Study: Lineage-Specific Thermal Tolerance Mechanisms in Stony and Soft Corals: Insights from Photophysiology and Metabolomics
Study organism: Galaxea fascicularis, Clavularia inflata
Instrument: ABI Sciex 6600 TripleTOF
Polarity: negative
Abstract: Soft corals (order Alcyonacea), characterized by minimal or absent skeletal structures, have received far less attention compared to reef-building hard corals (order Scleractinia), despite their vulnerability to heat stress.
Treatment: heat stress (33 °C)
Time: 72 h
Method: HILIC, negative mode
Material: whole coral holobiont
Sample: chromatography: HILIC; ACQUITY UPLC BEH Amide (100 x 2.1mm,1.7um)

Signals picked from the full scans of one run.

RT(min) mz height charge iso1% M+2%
1.93 84.0090 1.6e4 - - -
1.93 1040.5536 5.1e3 1 63 -
1.93 246.0614 4.0e3 - - -
1.94 797.5484 2.9e4 - - -
1.94 772.5540 2.8e4 1 57 30
1.94 798.5580 2.6e4 1 53 -
1.94 1015.5600 1.9e4 1 98 -
1.94 800.5681 1.9e4 - - -
1.94 444.2576 4.2e3 - - -
1.95 816.5524 3.2e4 - - -
1.95 910.5578 7.5e3 - - -
1.95 930.5295 6.3e3 - - -
1.95 399.1852 5.2e3 - - -
1.95 308.1933 4.8e3 - - -
1.95 849.4644 4.5e3 - - -
1.95 796.5424 4.0e3 - - -
1.95 423.1914 3.9e3 - - -
1.95 275.0507 3.7e3 - - -
1.95 862.5885 3.7e3 - - -
1.95 559.2985 2.9e3 - - -
1.96 814.5593 2.8e4 1 51 -
1.96 834.5773 4.0e3 - - -
1.96 1063.5751 3.6e3 - - -
1.96 1059.5495 3.6e3 1 60 -
1.96 223.1332 3.3e3 - - -
1.96 738.5044 3.2e3 - - -
1.96 174.0114 2.8e3 - - -
1.97 170.9962 1.6e4 - - -
1.97 389.1956 2.8e3 - - -
1.97 1004.5633 2.8e3 1 67 -
1.98 804.6040 2.7e4 1 52 25
1.98 817.5717 1.4e4 - - -
1.98 989.5451 1.2e4 1 63 -
1.98 1035.5490 1.2e4 - - -
1.98 803.5908 1.0e4 - - -
1.98 1039.5536 5.2e3 - - -
1.98 1014.5436 4.9e3 - - -
1.98 276.0354 4.2e3 - - -
1.98 847.6045 4.2e3 1 67 -
1.98 1073.5630 3.3e3 - - -
1.98 807.5834 2.8e3 - - -
1.98 781.5739 2.7e3 - - -
1.98 677.3671 2.4e3 - - -
1.98 977.5492 2.4e3 - - -
2.00 967.5214 1.7e4 1 68 -
2.00 155.0704 7.3e3 - - -
2.00 228.9936 4.9e3 - - -
2.00 1013.5418 4.7e3 - - -
2.00 1037.5558 4.3e3 1 53 -
2.00 167.0797 4.2e3 - - -
2.00 793.5463 3.3e3 - - -
2.00 647.2882 3.3e3 - - -
2.00 294.0453 3.0e3 - - -
2.00 485.2355 2.7e3 - - -
2.01 969.5480 1.7e4 1 64 43
2.01 190.0352 9.5e3 - - -
2.01 637.2768 5.5e3 - - -
2.01 935.5659 5.5e3 - - -
2.01 277.0191 5.2e3 - - -
2.01 945.5308 3.4e3 - - -
2.01 587.2650 3.2e3 - - -
2.01 900.5983 2.8e3 - - -
2.01 273.0295 2.8e3 - - -
2.01 1023.5675 2.6e3 - - -
2.02 295.0296 4.4e3 - - -
2.02 208.9857 3.7e3 - - -
2.02 237.9927 3.5e3 - - -
2.02 253.0306 3.4e3 - - -
2.02 1033.5406 3.3e3 - - -
2.02 142.9984 3.0e3 - - -
2.03 521.2846 1.0e4 1 30 -
2.03 1130.5658 4.1e3 1 59 -
2.03 607.2748 3.1e3 1 50 -
2.03 318.9901 2.8e3 - - -
2.03 261.0026 2.7e3 - - -
2.03 289.1796 2.5e3 - - -
2.03 443.0329 2.5e3 - - -
2.03 287.0431 2.4e3 - - -
2.03 459.0112 2.3e3 - - -
2.04 728.2956 1.5e4 1 35 18
2.04 226.0130 1.2e4 - - -
2.04 527.2518 5.5e3 - - -
2.04 965.5313 5.2e3 - - -
2.04 316.0482 5.1e3 - - -
2.04 236.0039 4.6e3 - - -
2.04 1104.5526 4.5e3 1 73 47
2.04 228.0074 4.3e3 - - -
2.04 772.5106 3.6e3 - - -
2.04 220.9953 3.4e3 - - -
2.04 373.1029 3.2e3 - - -
2.04 283.0242 3.2e3 - - -
2.04 361.0111 3.0e3 - - -
2.04 259.0189 3.0e3 - - -
2.04 974.5574 3.0e3 - - -
2.04 76.9699 2.9e3 - - -
2.04 629.2848 2.9e3 - - -
2.04 197.0205 2.7e3 - - -
2.04 309.2043 2.7e3 - - -
2.04 168.9989 2.7e3 - - -
2.04 273.0261 2.7e3 - - -
2.04 211.0606 2.6e3 - - -
2.04 716.2901 2.6e3 - - -
2.04 645.2722 2.4e3 - - -
2.04 544.2807 2.4e3 - - -
2.04 372.1470 2.4e3 - - -
2.04 206.9908 2.4e3 - - -
2.05 394.2945 2.5e4 1 24 -
2.05 254.0139 1.1e4 - - -
2.05 129.0188 7.0e3 - - -
2.05 840.2157 6.4e3 - - -
2.05 619.3696 5.8e3 - - -
2.05 323.0180 5.5e3 - - -
2.05 608.1798 4.1e3 1 42 -
2.05 751.2226 4.1e3 1 55 -
2.05 344.0374 3.7e3 - - -
2.05 554.2760 3.5e3 - - -
2.05 586.2452 3.4e3 - - -
2.05 176.9722 3.2e3 - - -
2.05 561.2406 3.1e3 - - -
2.05 238.9897 2.8e3 - - -
2.05 385.0469 2.7e3 - - -
2.05 314.0212 2.5e3 - - -
2.05 714.2746 2.4e3 - - -
2.06 157.9910 3.2e4 1 7 -
2.06 174.9923 1.1e4 - - -
2.06 79.9573 1.1e4 - - -
2.06 258.0247 5.7e3 - - -
2.06 302.0290 4.8e3 - - -
2.06 303.0232 4.1e3 - - -
2.07 668.2045 2.7e4 - - -
2.07 236.9917 1.5e4 - - -
2.07 359.0130 1.5e4 - - -
2.07 191.0191 1.3e4 - - -
2.07 235.0022 9.5e3 - - -
2.07 343.0355 9.0e3 - - -
2.07 219.9769 5.9e3 - - -
2.07 260.0227 3.7e3 - - -
2.07 190.0171 3.3e3 - - -
2.09 174.0045 1.3e4 - - -
2.09 232.0275 1.2e4 - - -
2.09 94.9806 4.2e3 - - -
2.09 692.1970 3.4e3 1 64 -
2.09 744.4795 2.7e3 - - -
2.09 830.5133 2.7e3 - - -
2.09 374.0382 2.5e3 - - -
2.09 739.4289 2.5e3 - - -
2.09 207.9837 2.3e3 - - -
2.10 997.5533 1.8e4 1 60 -
2.10 226.9959 1.5e4 - - -
2.10 861.6013 7.4e3 - - -
2.10 329.9956 5.1e3 1 31 -
2.10 279.0652 4.7e3 - - -
2.10 970.5244 4.2e3 - - -
2.10 272.0078 3.5e3 - - -
2.10 363.0314 3.2e3 - - -
2.10 295.0502 2.5e3 - - -
2.10 1147.5830 2.5e3 1 97 -
2.10 480.2037 2.5e3 - - -
2.11 669.2042 1.8e4 - - -
2.11 492.3077 1.4e4 1 19 -
2.11 374.9906 1.0e4 - - -
2.11 923.5553 9.4e3 - - -
2.11 347.0197 8.1e3 - - -
2.11 637.3247 8.0e3 1 30 -
2.11 895.5268 7.5e3 - - -
2.11 320.0724 6.5e3 - - -
2.11 607.1803 6.3e3 1 60 -
2.11 293.0534 5.8e3 - - -
2.11 591.3379 5.8e3 1 33 -
2.11 360.0153 4.4e3 - - -
2.11 841.2201 4.1e3 1 64 -
2.11 925.5660 3.9e3 1 60 -
2.11 219.0052 3.7e3 - - -
2.11 361.0129 2.9e3 - - -
2.11 60.0173 2.8e3 - - -
2.11 188.0030 2.8e3 - - -
2.11 192.0283 2.5e3 - - -
2.12 483.2696 8.3e3 - - -
2.12 87.0085 7.9e3 - - -
2.12 233.0241 6.7e3 - - -
2.12 685.4904 4.8e3 - - -
2.12 317.0030 4.6e3 - - -
2.12 159.0143 4.3e3 - - -
2.12 358.1672 4.0e3 - - -
2.12 342.0932 3.2e3 - - -
2.12 539.2466 2.4e3 - - -
2.13 257.0769 1.2e4 - - -
2.13 670.1976 7.1e3 - - -
2.13 588.2650 6.0e3 1 40 -
2.13 702.4540 4.3e3 - - -
2.13 585.2879 2.3e3 - - -
2.14 832.5686 2.9e4 - - -
2.14 527.2572 1.4e4 - - -
2.14 862.6112 6.2e3 1 32 -
2.14 831.5927 5.7e3 - - -
2.14 623.3522 3.9e3 - - -
2.14 239.0686 3.6e3 - - -
2.14 490.2912 3.6e3 - - -
2.14 563.2525 3.5e3 - - -
2.14 590.2777 3.3e3 - - -
